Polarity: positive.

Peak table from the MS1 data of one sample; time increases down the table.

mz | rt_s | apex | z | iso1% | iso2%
360.236 | 166 | 4.4e3 | - | - | -
118.064 | 166 | 4.3e3 | - | - | -
378.164 | 166 | 2.9e3 | - | - | -
379.250 | 166 | 2.7e3 | - | - | -
526.066 | 166 | 8.4e3 | - | - | -
257.979 | 166 | 7.2e3 | - | - | -
343.539 | 166 | 4.2e3 | 3 | 61 | -
566.833 | 166 | 3.7e3 | 2 | 60 | -
534.322 | 166 | 3.5e3 | 3 | 86 | -
724.009 | 166 | 2.8e3 | 3 | 147 | -
263.138 | 166 | 2.7e3 | - | - | -
343.128 | 166 | 1.3e4 | - | - | -
525.868 | 166 | 9.5e3 | - | - | -
525.666 | 166 | 7.4e3 | - | - | -
657.334 | 166 | 6.3e3 | - | - | -
657.079 | 166 | 6.1e3 | 2 | 47 | -
656.828 | 166 | 4.4e3 | - | - | -
724.024 | 166 | 2.5e3 | 1 | 69 | -
492.449 | 167 | 1.3e4 | - | - | -
492.849 | 167 | 1.3e4 | - | - | -
615.309 | 167 | 1.0e4 | 2 | 88 | -
456.233 | 167 | 1.0e4 | 2 | 50 | -
456.483 | 167 | 9.6e3 | - | - | -
495.765 | 167 | 6.0e3 | 1 | 19 | -
507.934 | 167 | 5.1e3 | 3 | 76 | -
820.070 | 167 | 4.8e3 | 3 | 84 | -
381.204 | 167 | 3.7e3 | - | - | -
356.686 | 167 | 2.6e3 | - | - | -
413.683 | 167 | 2.6e3 | - | - | -
615.560 | 167 | 1.3e4 | - | - | -
397.227 | 167 | 1.2e4 | 2 | 43 | -
248.223 | 167 | 9.2e3 | 1 | 16 | -
616.063 | 167 | 4.7e3 | - | - | -
583.305 | 167 | 4.2e3 | - | - | -
607.976 | 167 | 3.8e3 | 3 | 115 | -
625.305 | 167 | 2.6e3 | 3 | 71 | -
455.575 | 167 | 6.0e3 | - | - | -
493.048 | 167 | 5.1e3 | - | - | -
682.856 | 167 | 3.8e3 | 2 | 81 | -
626.304 | 167 | 2.8e3 | - | - | -
674.881 | 167 | 2.7e3 | - | - | -
420.763 | 167 | 4.2e3 | 2 | 47 | -
882.564 | 167 | 3.9e3 | 1 | 49 | -
487.268 | 167 | 3.2e3 | 2 | 70 | -
437.255 | 167 | 3.1e3 | 1 | 39 | -
359.230 | 167 | 2.7e3 | - | - | -
481.746 | 168 | 1.1e4 | - | - | -
481.496 | 168 | 1.0e4 | 2 | 58 | -
641.657 | 168 | 3.9e3 | 3 | 102 | -
447.599 | 168 | 7.3e3 | 3 | 83 | -
537.538 | 168 | 3.4e3 | - | - | -
555.361 | 168 | 2.7e3 | - | - | -
472.774 | 168 | 1.0e4 | 2 | 48 | -
609.299 | 168 | 6.0e3 | 1 | 36 | -
670.894 | 168 | 5.1e3 | 2 | 67 | -
250.605 | 168 | 5.1e3 | - | - | -
537.288 | 168 | 3.6e3 | 2 | 60 | -
305.149 | 168 | 2.8e3 | - | - | -
255.945 | 169 | 1.5e4 | - | - | -
593.295 | 169 | 4.5e3 | - | - | -
711.307 | 169 | 3.8e3 | 2 | 69 | -
593.046 | 169 | 3.4e3 | 2 | 111 | -
220.023 | 169 | 2.8e3 | - | - | -
692.333 | 169 | 2.8e3 | - | - | -
325.185 | 169 | 2.7e3 | - | - | -
491.749 | 169 | 2.5e3 | - | - | -
531.279 | 169 | 3.3e3 | - | - | -
695.039 | 169 | 1.0e4 | 3 | 107 | -
272.933 | 169 | 7.7e3 | - | - | -
709.612 | 169 | 3.3e3 | 2 | 51 | -
578.643 | 169 | 2.7e3 | 3 | 59 | -
410.842 | 169 | 2.5e3 | - | - | -
521.780 | 170 | 1.3e4 | 2 | 53 | -
513.299 | 170 | 5.9e3 | 1 | 24 | -
375.169 | 170 | 5.1e3 | 1 | 25 | 38
683.723 | 170 | 3.3e3 | - | - | -
709.371 | 170 | 2.9e3 | 1 | 49 | -
476.305 | 170 | 1.6e4 | 1 | 16 | -
513.049 | 170 | 4.6e3 | - | - | -
388.212 | 170 | 3.3e3 | 3 | 53 | -
255.942 | 170 | 1.4e4 | - | - | -
498.943 | 170 | 6.8e3 | 3 | 90 | -
471.786 | 170 | 3.2e3 | - | - | -
734.853 | 170 | 2.9e3 | - | - | -
684.400 | 170 | 2.8e3 | - | - | -
787.469 | 170 | 2.7e3 | - | - | -
747.912 | 171 | 4.6e3 | 2 | 88 | -
587.066 | 171 | 3.6e3 | - | - | -
585.813 | 171 | 2.7e3 | 2 | 86 | -
645.314 | 171 | 1.4e4 | 2 | 57 | -
257.975 | 171 | 7.7e3 | 1 | 19 | 15
443.194 | 171 | 4.2e3 | - | - | -
586.812 | 171 | 3.9e3 | 2 | 64 | -
634.984 | 171 | 3.7e3 | 3 | 116 | -
596.314 | 171 | 2.8e3 | - | - | -
588.763 | 171 | 2.6e3 | 2 | 90 | -
782.412 | 171 | 2.6e3 | - | - | -
454.248 | 171 | 6.7e3 | 3 | 82 | -
379.538 | 171 | 5.6e3 | 3 | 72 | -
429.268 | 171 | 5.2e3 | - | - | -
